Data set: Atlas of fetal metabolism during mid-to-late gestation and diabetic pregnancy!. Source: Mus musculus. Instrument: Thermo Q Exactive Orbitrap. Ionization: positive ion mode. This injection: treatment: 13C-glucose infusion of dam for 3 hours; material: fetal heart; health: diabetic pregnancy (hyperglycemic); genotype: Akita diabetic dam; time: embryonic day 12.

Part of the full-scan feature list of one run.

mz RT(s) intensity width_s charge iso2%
259.1071 427 5.2e5 22 - -
501.0644 427 5.0e5 19 1 16
258.1207 427 5.0e5 28 - -
126.0061 427 4.8e5 22 - -
284.1055 427 4.6e5 22 - -
258.1640 427 3.4e5 19 - -
518.0911 427 3.2e5 19 - -
393.0767 427 2.8e5 16 - -
258.1092 430 1.6e8 19 1 1
126.0218 430 4.8e7 25 1 5
132.0352 430 4.9e5 19 - -
465.0976 430 4.7e5 19 1 -
148.0035 430 4.6e5 38 - -
127.0212 430 3.8e5 25 - -
124.9988 430 3.6e5 19 - -
215.0690 434 3.5e6 19 1 5
218.0791 434 6.1e5 19 - -
132.1165 434 5.8e5 13 - -
90.0553 437 1.3e7 31 1 5
132.0666 437 3.1e6 16 - -
132.0605 437 2.6e6 13 - -
93.0653 437 2.4e6 25 - -
132.0918 437 1.7e6 16 - -
389.1782 437 6.4e5 19 - -
106.0864 437 2.9e5 25 - -
132.0724 440 1.8e6 22 - -
132.0948 440 1.1e6 16 1 -
132.0967 440 7.0e5 19 - -
150.0860 440 6.8e5 13 1 -
132.0833 440 6.4e5 22 - -
147.0687 440 3.1e5 16 - -
132.0765 443 2.8e8 22 1 -
133.0798 443 1.3e7 22 1 -
133.0736 443 3.0e6 22 1 -
263.1453 443 8.9e5 16 - -
235.0410 443 6.9e5 22 - -
343.1633 443 4.4e5 28 - -
147.0692 443 4.3e5 22 - -
114.0662 443 3.7e5 25 - -
348.0692 446 3.0e6 25 1 -
132.0927 446 2.1e6 25 1 -
132.0806 446 1.2e6 25 - -
230.0952 446 8.8e5 22 1 -
158.1536 446 5.7e5 31 1 -
132.0857 446 5.0e5 22 - -
147.0761 449 8.1e7 25 1 6
130.0499 449 1.0e7 28 1 27
110.0272 449 6.2e6 25 1 5
664.1145 449 2.7e6 22 1 8
332.5608 449 1.0e6 22 2 -
132.0364 449 1.0e6 16 - -
150.0861 449 9.7e5 16 1 -
148.0732 449 6.1e5 25 1 -
293.1445 449 5.2e5 19 1 12
133.0605 452 2.5e6 25 1 -
147.0560 452 7.5e5 28 - -
358.1630 452 4.8e5 25 1 9
147.0809 452 4.1e5 22 - -
147.1229 452 2.9e5 12 - -
147.0960 456 5.1e5 19 - -
473.1185 456 3.4e5 19 1 -
169.0579 456 3.3e5 16 - -
190.1181 456 3.3e5 19 - -
156.0764 459 9.4e6 31 1 1
104.0708 459 9.7e5 44 - -
110.0714 459 4.1e5 28 - -
308.0901 462 6.1e6 25 1 4
330.0720 462 4.4e5 19 - -
278.1241 462 2.8e5 22 - -
446.1856 465 3.4e6 22 1 4
106.0501 465 1.4e6 16 1 4
118.0863 465 1.0e6 805 - -
288.0740 465 5.3e5 28 1 17
104.0708 468 1.1e6 15 1 -
491.1559 468 6.9e5 22 1 -
184.0908 468 4.3e5 12 - -
150.0668 471 3.9e6 19 1 5
184.1011 471 1.7e6 28 1 -
216.0626 471 1.4e6 22 - -
184.0432 471 1.1e6 22 - -
76.0398 471 8.0e5 12 - -
399.1281 471 5.9e5 22 1 -
184.0864 471 3.3e5 25 - -
184.0570 471 2.9e5 25 - -
148.0601 474 2.5e7 28 - -
149.0636 474 5.6e6 28 - -
184.0661 474 2.0e6 22 - -
106.0501 474 1.5e6 19 1 4
184.0816 474 1.5e6 28 - -
184.0618 474 7.5e5 22 - -
184.1418 474 4.6e5 19 - -
339.1417 474 2.7e5 28 - -
184.0729 477 2.5e8 25 1 1
367.1384 477 3.0e7 19 1 2
395.1601 477 2.6e6 25 1 3
185.0704 477 8.5e5 25 - -
427.1050 477 7.4e5 19 1 -
262.0499 480 1.4e6 41 - -
184.0070 480 1.1e6 25 1 -
389.1204 480 4.2e5 19 - -
353.1075 480 2.9e5 25 1 17
206.0549 484 1.2e6 31 1 -
184.0797 484 9.0e5 28 - -
162.0758 487 1.0e6 19 1 7
168.0435 487 6.8e5 22 - -
134.0446 490 5.4e6 22 - -
176.1028 490 2.3e6 19 1 -
176.0551 490 2.2e6 19 1 3
136.0513 490 6.4e5 19 1 -
159.0761 490 3.4e5 19 1 -
399.1434 493 4.6e6 22 1 4
135.0480 493 1.3e6 22 - -
118.0612 493 5.2e5 19 - -
245.1126 493 4.8e5 19 1 8
489.1133 499 1.4e6 19 1 4
168.0288 499 2.8e5 45 1 -
173.0207 503 4.5e5 19 1 -
276.1183 503 3.7e5 23 1 -
280.2628 503 3.6e5 26 1 -
231.0971 509 4.4e5 19 1 -
212.0431 513 3.7e6 16 1 1
608.0874 513 1.2e6 19 1 12
625.1139 513 4.9e5 19 1 10
132.0767 513 4.3e5 23 - -
428.0356 519 3.8e5 26 1 4
353.1132 525 5.0e5 25 1 4
142.0262 528 6.0e6 25 1 1
283.0447 528 1.3e6 19 1 2
424.0634 528 5.2e5 19 1 -
305.0266 531 3.5e5 22 1 -
164.0080 535 4.5e5 32 1 -
315.1575 541 3.0e5 141 - -
234.0766 544 7.3e5 74 1 -
447.0666 548 5.4e5 20 1 -
203.0524 548 4.8e5 20 1 -
104.0709 551 1.0e6 248 - -
261.0364 554 3.1e5 23 1 12
584.0875 567 4.5e5 16 1 23
239.1384 567 4.0e5 633 1 -
278.0629 584 7.4e5 20 1 13
261.0364 584 4.1e5 20 1 14
283.0182 584 4.1e5 23 1 13
508.0019 584 3.0e5 27 1 5
175.1439 590 3.9e5 23 1 -
305.0971 597 2.9e5 17 1 -
613.1577 614 4.3e6 17 1 10
635.1398 614 6.9e5 17 1 9
307.0824 614 5.2e5 17 2 -
212.0905 614 2.9e5 67 - -
104.1072 618 1.8e7 14 - -
203.1499 618 1.9e6 24 1 1
104.1183 625 2.8e5 17 1 10
104.1072 628 2.4e7 21 1 -
105.1104 628 1.3e6 27 1 -
104.0949 631 2.8e5 24 1 -
189.1595 662 9.3e5 21 1 -
133.0970 673 3.1e6 25 1 1
116.0707 673 7.5e5 28 1 -
100.1124 687 7.2e5 41 1 -
369.2486 690 6.1e5 27 1 2
357.2487 697 1.2e6 27 1 2
179.1282 697 6.9e5 23 2 -
189.1343 697 3.4e5 27 1 -
161.1282 704 1.0e6 24 1 -
147.1125 748 1.7e7 23 1 -
358.1995 748 1.7e6 23 1 4
148.1158 748 1.2e6 23 1 -
169.0944 748 1.1e6 26 - -
130.0861 748 9.4e5 23 1 -
293.2174 748 4.0e5 16 1 -
191.0763 748 3.2e5 33 - -
246.1806 758 5.5e5 23 1 -
175.1186 781 1.3e7 30 1 -
197.1005 781 3.6e5 27 1 -
257.1523 784 6.7e5 34 1 5
189.1343 815 1.8e6 27 1 -
257.9321 839 3.3e5 28 - -
104.0708 1038 3.7e5 61 - -
158.1649 1082 3.8e5 68 1 -
168.9456 1096 3.5e6 14 - -
296.9173 1103 1.4e6 23 1 2
274.9095 1103 1.2e6 23 1 2
318.8991 1103 8.7e5 23 1 2
380.8992 1103 5.7e5 23 1 3
212.9353 1103 4.2e5 23 1 -
526.8818 1103 4.0e5 23 1 4
402.8813 1103 3.0e5 27 1 2
128.9533 1106 1.2e7 23 1 1
168.9456 1106 5.9e6 17 1 1
234.9172 1106 2.5e6 23 1 1
274.9353 1106 7.5e5 23 1 2
106.9717 1106 7.1e5 27 1 -
358.9174 1106 4.7e5 23 1 3
340.8809 1106 4.2e5 23 1 -
252.9276 1106 3.1e5 23 - -
184.9196 1123 6.7e5 30 1 7
144.9271 1126 2.9e6 34 1 7
78.9561 1126 7.3e5 17 - -
94.9299 1130 7.8e5 10 - -
160.9010 1136 3.9e6 24 1 15
200.8934 1136 7.1e5 27 1 15
176.8749 1140 2.3e6 24 1 22
94.9299 1140 1.5e6 20 - -
250.0503 1140 1.4e6 72 1 8
216.8672 1140 4.3e5 27 - -
138.9192 1140 3.8e5 24 - -
212.0945 1367 1.4e7 203 1 5
194.0843 1367 5.7e5 220 - -
276.1951 1371 5.1e5 23 1 -
228.1954 1374 6.7e5 23 1 -
313.1425 1374 6.1e5 23 1 -
338.3407 1377 3.5e5 16 1 -
202.1798 1390 5.7e5 41 1 -
